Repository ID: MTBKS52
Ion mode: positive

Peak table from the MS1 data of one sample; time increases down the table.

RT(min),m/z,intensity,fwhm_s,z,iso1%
17.09,671.576,3.3e1,5,-,-
17.09,570.440,2.2e1,5,-,-
17.09,326.860,2.0e1,5,-,-
17.09,103.960,1.7e1,12,-,-
17.09,186.143,1.7e1,8,-,-
17.10,633.548,4.8e1,8,-,-
17.10,512.480,3.5e1,12,-,-
17.10,146.984,3.1e1,9,-,-
17.11,546.454,4.0e1,6,-,-
17.11,587.468,3.8e1,10,-,-
17.11,700.611,3.8e1,3,-,-
17.11,684.590,3.7e1,5,-,-
17.11,549.478,3.2e1,3,-,-
17.11,770.661,1.8e1,4,-,-
17.12,506.430,2.3e1,10,-,-
17.12,521.458,1.9e1,4,-,-
17.12,621.561,5.6e1,5,-,-
17.12,631.537,5.0e1,6,-,-
17.12,672.572,4.9e1,5,-,-
17.12,680.647,4.8e1,6,-,-
17.12,487.336,3.8e1,4,-,-
17.12,528.499,2.5e1,5,-,-
17.13,686.591,5.4e1,13,-,-
17.13,522.458,4.3e1,4,-,-
17.13,362.913,3.8e1,4,-,-
17.13,558.463,3.6e1,8,-,-
17.13,756.653,2.8e1,3,-,-
17.13,669.571,2.8e1,4,-,-
17.13,573.467,2.8e1,5,-,-
17.14,534.461,4.3e1,12,-,-
17.14,572.472,4.1e1,13,-,-
17.14,732.655,4.0e1,3,-,-
17.14,689.605,3.2e1,5,-,-
17.14,217.096,1.8e1,4,-,-
17.15,273.158,5.2e1,29,-,-
17.15,716.633,4.5e1,3,-,-
17.15,600.508,3.7e1,4,-,-
17.15,401.915,3.6e1,7,-,-
17.15,679.617,3.3e1,2,-,-
17.15,215.122,3.2e1,13,-,-
17.15,527.492,2.0e1,4,-,-
17.16,567.521,5.3e1,7,-,-
17.16,540.495,4.9e1,6,-,-
17.16,668.567,4.4e1,7,-,-
17.16,556.531,3.3e1,5,-,-
17.16,457.260,2.6e1,7,-,-
17.17,577.505,4.4e1,9,-,-
17.17,673.831,2.1e1,5,-,-
17.17,553.495,4.4e1,4,-,-
17.17,362.906,3.8e1,12,-,-
17.17,537.470,3.3e1,7,-,-
17.17,102.133,3.0e1,16,-,-
17.17,634.834,2.8e1,9,-,-
17.17,542.522,2.5e1,4,-,-
17.17,543.423,2.0e1,5,-,-
17.17,197.967,1.9e1,10,-,-
17.17,508.896,1.9e1,6,-,-
17.17,571.553,1.6e1,8,-,-
17.17,875.608,1.5e1,4,-,-
17.17,739.616,1.3e1,6,-,-
17.17,568.413,1.1e1,4,-,-
17.18,670.570,4.7e1,4,-,-
17.18,671.552,4.0e1,4,-,-
17.18,619.387,3.1e1,6,-,-
17.18,760.678,2.4e1,10,-,-
17.18,236.975,1.5e1,3,-,-
17.18,893.397,1.1e1,6,-,-
17.19,656.548,5.4e1,9,-,-
17.19,522.468,4.6e1,3,-,-
17.19,663.607,4.3e1,7,-,-
17.19,643.536,4.3e1,7,-,-
17.19,583.549,3.8e1,6,-,-
17.19,584.558,3.5e1,4,-,-
17.19,570.438,3.3e1,5,-,-
17.19,182.189,3.1e1,5,-,-
17.19,521.444,2.8e1,5,-,-
17.19,738.648,2.8e1,3,-,-
17.19,741.808,2.3e1,5,-,-
17.20,536.469,5.4e1,14,-,-
17.20,649.570,5.2e1,5,-,-
17.20,661.574,5.0e1,6,-,-
17.20,859.529,4.5e1,9,-,-
17.20,611.585,3.7e1,6,-,-
17.20,427.268,2.6e1,5,-,-
17.20,626.624,2.6e1,4,-,-
17.20,519.439,2.0e1,5,-,-
17.21,663.616,4.2e1,5,-,-
17.21,567.529,4.1e1,8,-,-
17.21,229.134,3.5e1,10,-,-
17.21,444.304,2.6e1,6,-,-
17.21,555.531,2.2e1,4,-,-
17.22,734.689,5.2e1,3,-,-
17.22,686.610,4.4e1,6,-,-
17.22,469.890,3.8e1,11,-,-
17.22,584.568,3.2e1,4,-,-
17.22,703.626,3.1e1,3,-,-
17.22,494.428,3.0e1,5,-,-
17.22,511.465,2.6e1,3,-,-
17.22,103.963,2.1e1,8,-,-
17.22,806.712,1.3e1,5,-,-
17.22,136.024,9.9e0,6,-,-
17.23,420.299,5.2e1,5,-,-
17.23,531.361,4.7e1,3,-,-
17.23,510.461,3.9e1,11,-,-
17.23,597.575,3.0e1,10,-,-
17.23,704.635,5.4e1,10,-,-
17.23,129.991,4.8e1,49,-,-
17.23,498.468,3.1e1,10,-,-
17.23,498.861,3.0e1,4,-,-
17.23,304.958,2.9e1,5,-,-
17.23,523.461,2.5e1,12,-,-
17.23,393.279,2.2e1,4,-,-
17.23,543.416,2.0e1,8,-,-
17.24,577.492,5.3e1,10,-,-
17.24,487.327,5.3e1,14,-,-
17.24,560.478,5.2e1,14,-,-
17.24,714.614,4.5e1,6,-,-
17.24,687.600,3.8e1,6,-,-
17.24,653.621,3.2e1,6,-,-
17.24,102.092,2.4e1,3,-,-
17.24,860.547,2.0e1,6,-,-
17.25,612.563,5.2e1,5,-,-
17.25,959.510,2.7e1,6,-,-
17.25,492.424,1.8e1,6,-,-
17.25,259.136,1.2e1,4,-,-
17.26,628.517,5.5e1,19,-,-
17.26,631.535,5.4e1,6,-,-
17.26,629.523,5.2e1,22,-,-
17.26,730.639,4.1e1,4,-,-
17.26,723.649,2.7e1,5,-,-
17.26,527.499,2.3e1,5,-,-
17.27,627.504,3.2e1,5,-,-
17.27,634.812,2.2e1,6,-,-
17.27,217.098,2.0e1,4,-,-
17.28,609.566,5.2e1,4,-,-
17.28,732.655,4.3e1,3,-,-
17.28,484.460,2.0e1,10,-,-
17.28,630.550,5.6e1,4,-,-
17.28,677.594,5.1e1,6,-,-
17.28,560.464,3.5e1,7,-,-
17.28,541.505,2.8e1,5,-,-
17.28,482.431,2.5e1,4,-,-
17.28,680.401,2.4e1,5,-,-
17.28,507.427,1.9e1,5,-,-
17.29,551.490,5.3e1,6,-,-
17.29,534.456,4.4e1,6,-,-
17.29,559.457,3.9e1,16,-,-
17.29,537.484,2.8e1,7,-,-
17.29,742.625,2.0e1,5,-,-
17.30,355.263,5.1e1,17,-,-
17.30,362.910,4.8e1,12,-,-
17.31,531.356,4.8e1,3,-,-
17.31,694.647,3.5e1,4,-,-
17.31,726.607,2.6e1,5,-,-
17.31,518.425,2.0e1,5,-,-
17.32,591.511,5.5e1,17,-,-
17.32,579.508,5.5e1,8,-,-
17.32,522.463,4.4e1,7,-,-
17.32,528.513,2.6e1,6,-,-
17.32,521.438,2.0e1,4,-,-
17.32,761.702,1.9e1,4,-,-
17.32,877.764,1.2e1,3,-,-
17.33,512.481,3.9e1,8,-,-
17.33,563.488,3.4e1,6,-,-
17.33,520.449,3.1e1,7,-,-
17.34,326.858,2.3e1,3,-,-
17.34,741.630,1.8e1,5,-,-
17.34,666.775,1.6e1,4,-,-
17.34,663.604,5.5e1,4,-,-
17.34,577.506,5.1e1,6,-,-
17.34,510.461,4.1e1,6,-,-
17.34,487.326,4.0e1,8,-,-
17.34,498.869,3.4e1,6,-,-
17.34,494.431,2.3e1,4,-,-
17.34,495.424,1.8e1,5,-,-
17.34,569.803,1.4e1,7,-,-
17.35,540.512,5.5e1,8,-,-
17.35,654.557,4.6e1,5,-,-
17.35,551.479,4.3e1,3,-,-
17.35,665.621,3.7e1,4,-,-
17.35,471.294,3.0e1,3,-,-
17.35,506.438,2.8e1,7,-,-
17.35,762.646,2.4e1,4,-,-
17.35,530.799,2.3e1,5,-,-
17.35,480.412,2.3e1,3,-,-
17.35,533.448,2.2e1,4,-,-
17.35,695.424,1.9e1,3,-,-
17.36,574.485,5.5e1,17,-,-
17.36,401.917,4.3e1,7,-,-
17.36,512.472,3.5e1,3,-,-
17.36,634.826,2.7e1,5,-,-
17.36,742.639,2.5e1,4,-,-
17.36,112.094,2.4e1,5,-,-
17.36,703.643,2.2e1,3,-,-
17.37,304.964,4.2e1,3,-,-
17.37,639.595,4.2e1,6,-,-
17.37,587.485,3.6e1,11,-,-
17.38,670.567,4.7e1,9,-,-
17.38,673.581,4.3e1,9,-,-
17.38,586.484,4.1e1,8,-,-
17.38,556.541,2.9e1,5,-,-
17.38,750.694,2.2e1,5,-,-
17.39,642.545,4.9e1,5,-,-
17.39,565.503,4.8e1,15,-,-
17.39,734.643,4.4e1,9,-,-
17.39,535.457,3.3e1,7,-,-
17.39,673.828,2.7e1,4,-,-
17.39,716.636,4.8e1,9,-,-
17.39,575.484,4.0e1,8,-,-
17.39,570.552,3.7e1,6,-,-
17.39,573.468,3.0e1,5,-,-
17.39,555.543,2.3e1,3,-,-
17.39,686.142,2.3e1,3,-,-
17.39,197.969,1.9e1,6,-,-
17.40,617.531,4.8e1,8,-,-
17.40,215.122,3.5e1,15,-,-
17.41,698.161,3.9e1,3,-,-
17.41,754.640,2.6e1,4,-,-
17.41,523.459,2.5e1,4,-,-
17.41,766.670,2.4e1,6,-,-
17.41,765.440,1.8e1,4,-,-
17.41,752.635,1.3e1,3,-,-
17.42,684.141,4.3e1,7,-,-
17.42,720.642,4.2e1,7,-,-
17.42,685.149,3.3e1,5,-,-
17.42,229.130,3.1e1,5,-,-
17.42,726.617,2.8e1,6,-,-
17.42,102.094,2.2e1,15,-,-
17.43,692.641,5.4e1,6,-,-
17.43,524.472,5.0e1,5,-,-
17.43,443.298,4.7e1,7,-,-
17.43,542.515,2.7e1,3,-,-
17.43,605.858,2.1e1,6,-,-
17.43,519.430,1.6e1,4,-,-
17.44,716.622,4.3e1,3,-,-
17.44,561.470,3.3e1,13,-,-
17.45,656.560,5.0e1,6,-,-
17.45,611.573,4.2e1,5,-,-
17.45,684.154,4.1e1,4,-,-
17.45,572.471,3.9e1,10,-,-
17.45,641.537,3.7e1,4,-,-
17.45,510.467,3.5e1,12,-,-
17.45,549.460,3.0e1,4,-,-
17.45,698.172,3.0e1,4,-,-
17.45,585.455,2.9e1,6,-,-
17.45,686.159,2.1e1,4,-,-
17.45,588.493,5.3e1,5,-,-
17.45,708.620,4.9e1,9,-,-
17.45,617.510,4.4e1,3,-,-
17.45,700.597,3.9e1,6,-,-
17.45,566.843,2.5e1,4,-,-
17.45,537.881,2.2e1,4,-,-
17.46,603.511,4.9e1,9,-,-
17.46,526.485,4.9e1,10,1,44
17.46,802.710,2.8e1,5,-,-
17.47,469.892,4.9e1,6,-,-
17.47,574.485,4.8e1,19,-,-
17.47,714.608,4.3e1,12,-,-
17.47,702.805,2.1e1,6,-,-
17.47,689.108,1.7e1,3,-,-
17.48,540.503,5.3e1,6,-,-
17.48,522.457,4.2e1,7,-,-
17.48,654.544,4.1e1,6,-,-
17.48,675.601,4.0e1,3,-,-
17.48,679.596,3.9e1,6,-,-
17.48,599.473,3.2e1,3,-,-
17.48,498.869,3.0e1,5,-,-
17.49,672.580,5.5e1,30,-,-
17.49,560.479,4.4e1,13,-,-
17.49,655.552,3.3e1,4,-,-
17.49,539.498,3.2e1,6,-,-
17.49,544.442,2.9e1,8,-,-
17.49,750.462,2.2e1,4,-,-
17.49,695.565,2.2e1,5,-,-
17.49,805.670,1.5e1,5,-,-
17.49,479.388,1.3e1,4,-,-
17.50,639.605,4.5e1,3,-,-
17.50,715.604,3.0e1,5,-,-
17.50,705.656,2.5e1,3,-,-
17.50,456.297,1.6e1,4,-,-
17.50,103.964,1.6e1,4,-,-
17.50,645.544,5.5e1,8,-,-
17.50,413.246,4.3e1,3,-,-
17.50,586.478,3.8e1,8,-,-
17.51,716.631,4.1e1,3,-,-
17.51,657.539,3.7e1,5,-,-
17.51,520.447,3.6e1,12,-,-
17.51,519.422,2.1e1,2,-,-
17.52,642.546,5.2e1,8,-,-
17.52,655.542,4.7e1,7,-,-
17.52,182.190,3.9e1,21,-,-
17.52,546.467,3.4e1,5,-,-
17.52,508.446,2.7e1,6,-,-
17.52,557.423,2.1e1,3,-,-
17.53,656.557,5.1e1,13,-,-
17.53,548.477,5.0e1,4,-,-
17.53,623.582,4.9e1,3,-,-
17.53,669.563,4.2e1,3,-,-
17.53,304.957,3.0e1,6,-,-
17.53,741.795,2.4e1,3,-,-
17.54,659.571,4.8e1,6,-,-
17.54,698.594,3.6e1,6,-,-
17.55,692.651,5.1e1,5,-,-
17.55,553.500,4.5e1,16,-,-
17.55,548.470,3.9e1,6,-,-
17.55,542.509,2.6e1,7,-,-
17.55,494.423,2.3e1,4,-,-
17.55,478.393,1.6e1,3,-,-
17.56,562.493,5.3e1,5,-,-
17.56,657.567,4.4e1,4,-,-
17.56,629.528,3.7e1,10,-,-
17.56,587.478,3.6e1,9,-,-
17.56,675.593,3.5e1,3,-,-
17.56,558.455,3.1e1,5,-,-
17.56,570.549,3.0e1,4,-,-
17.56,518.420,2.7e1,11,-,-
17.56,236.981,1.2e1,5,-,-
17.56,536.479,5.0e1,8,-,-
17.56,670.571,4.7e1,9,-,-
17.56,522.458,4.3e1,5,-,-
17.56,534.454,3.7e1,6,-,-
17.56,338.329,3.5e1,6,-,-
17.56,726.618,3.2e1,5,-,-
17.56,537.871,2.9e1,5,-,-
17.56,541.510,2.5e1,8,-,-
17.56,566.857,2.4e1,4,-,-
17.56,170.099,1.1e1,6,-,-
17.57,615.508,4.1e1,9,-,-
17.57,671.547,3.6e1,4,-,-
17.57,399.280,2.9e1,8,-,-
17.57,571.449,2.2e1,3,-,-
17.58,129.991,5.1e1,26,-,-
17.58,614.505,4.1e1,4,-,-
17.58,549.478,3.4e1,5,-,-
17.58,697.567,3.3e1,4,-,-
17.58,573.464,3.2e1,6,-,-
17.58,528.510,2.8e1,4,-,-
17.58,527.489,1.9e1,5,-,-
17.58,355.264,1.8e1,5,-,-
17.58,492.421,1.7e1,9,-,-
17.59,128.147,5.1e1,3,-,-
17.59,273.154,4.8e1,8,-,-
17.59,169.167,3.1e1,3,-,-
17.59,556.528,3.1e1,5,-,-
17.59,539.499,2.2e1,5,-,-
17.60,229.130,3.0e1,8,-,-
17.60,537.476,2.9e1,5,-,-
17.60,569.532,2.6e1,5,-,-
17.60,909.690,1.9e1,3,-,-
17.61,644.559,5.4e1,5,-,-
17.61,413.252,4.4e1,5,-,-
17.61,600.492,3.6e1,6,-,-
17.61,102.133,5.5e1,14,-,-
17.61,105.959,4.4e1,5,-,-
17.61,145.985,1.9e1,6,-,-
17.62,695.567,2.4e1,4,-,-
17.62,653.503,2.3e1,4,-,-
17.62,705.768,1.8e1,6,-,-
17.63,553.512,2.9e1,6,-,-
17.63,585.458,2.2e1,4,-,-
17.64,622.394,5.1e1,5,-,-
17.64,565.503,3.8e1,12,-,-
17.64,599.488,3.2e1,4,-,-
17.64,141.138,2.8e1,5,-,-
17.64,715.621,2.3e1,4,-,-
17.64,519.415,1.6e1,5,-,-
17.65,674.590,5.5e1,8,-,-
17.65,938.677,5.0e1,3,-,-
17.65,700.603,4.0e1,5,-,-
17.65,1246.620,3.8e1,2,-,-
17.65,687.586,3.1e1,9,-,-
17.66,441.275,4.9e1,3,-,-
17.66,1074.636,4.7e1,7,-,-
17.66,945.742,4.6e1,5,-,-
17.66,684.578,3.8e1,11,-,-
17.66,530.795,3.5e1,9,-,-
17.66,575.463,3.5e1,4,-,-
17.66,786.699,2.1e1,6,-,-
17.66,666.751,5.5e1,7,-,-
17.66,1013.731,3.6e1,7,-,-
17.66,702.605,3.6e1,3,-,-
17.66,627.511,3.1e1,6,-,-
17.66,756.628,2.4e1,4,-,-
17.67,870.706,5.3e1,5,-,-
17.67,1178.655,4.8e1,8,-,-
17.67,1221.625,4.5e1,10,1,91
17.67,656.541,4.4e1,8,-,-
17.67,710.607,4.4e1,3,-,-
17.67,1013.712,3.5e1,6,-,-
17.67,1210.599,3.2e1,7,-,-
17.67,569.544,2.5e1,7,-,-
17.67,520.432,2.5e1,6,-,-
17.67,1482.546,2.4e1,4,-,-
17.68,621.557,4.9e1,5,-,-
17.68,647.563,4.4e1,4,-,-
17.68,560.472,4.1e1,5,-,-
17.68,735.697,3.6e1,6,-,-
17.68,571.442,3.0e1,5,-,-
17.68,977.694,2.9e1,3,-,-
17.69,1246.653,4.4e1,6,-,-
